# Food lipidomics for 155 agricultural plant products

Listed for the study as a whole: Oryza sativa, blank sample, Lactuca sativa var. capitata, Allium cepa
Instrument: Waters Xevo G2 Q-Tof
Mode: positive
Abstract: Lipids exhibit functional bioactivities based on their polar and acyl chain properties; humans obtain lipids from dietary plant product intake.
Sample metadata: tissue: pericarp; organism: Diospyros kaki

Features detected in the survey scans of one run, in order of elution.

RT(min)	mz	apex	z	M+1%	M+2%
9.72	636.588	1.0e3	-	-	-
9.72	906.831	9.2e2	-	-	-
9.72	1016.817	4.6e2	-	-	-
9.72	1064.877	3.8e2	-	-	-
9.73	1003.816	8.0e2	-	-	-
9.73	661.586	7.1e2	-	-	-
9.73	427.369	5.2e2	-	-	-
9.73	777.607	4.1e2	-	-	-
9.73	129.100	3.8e2	-	-	-
9.73	933.856	3.5e2	-	-	-
9.73	661.598	9.4e2	-	-	-
9.74	978.805	9.7e2	-	-	-
9.74	778.614	6.8e2	-	-	-
9.74	1050.862	5.8e2	-	-	-
9.74	906.816	5.8e2	-	-	-
9.74	149.024	9.0e2	-	-	-
9.74	1003.789	5.8e2	-	-	-
9.74	1075.855	4.8e2	-	-	-
9.75	1004.803	8.2e2	-	-	-
9.75	407.368	8.1e2	-	-	-
9.75	880.860	5.0e2	-	-	-
9.75	1005.833	1.1e3	-	-	-
9.75	190.960	7.1e2	-	-	-
9.75	636.581	5.9e2	-	-	-
9.75	409.388	5.8e2	-	-	-
9.75	279.159	4.5e2	-	-	-
9.75	427.373	3.9e2	-	-	-
9.75	1047.849	3.7e2	-	-	-
9.76	662.583	5.7e2	-	-	-
9.76	765.626	5.4e2	-	-	-
9.76	156.113	4.0e2	-	-	-
9.76	979.803	4.0e2	-	-	-
9.77	1017.832	4.7e2	-	-	-
9.77	301.209	4.1e2	-	-	-
9.77	907.838	3.6e2	-	-	-
9.77	1032.840	5.6e2	-	-	-
9.77	778.626	4.0e2	-	-	-
9.77	881.825	3.2e2	-	-	-
9.77	1003.815	9.0e2	-	-	-
9.77	183.148	5.5e2	-	-	-
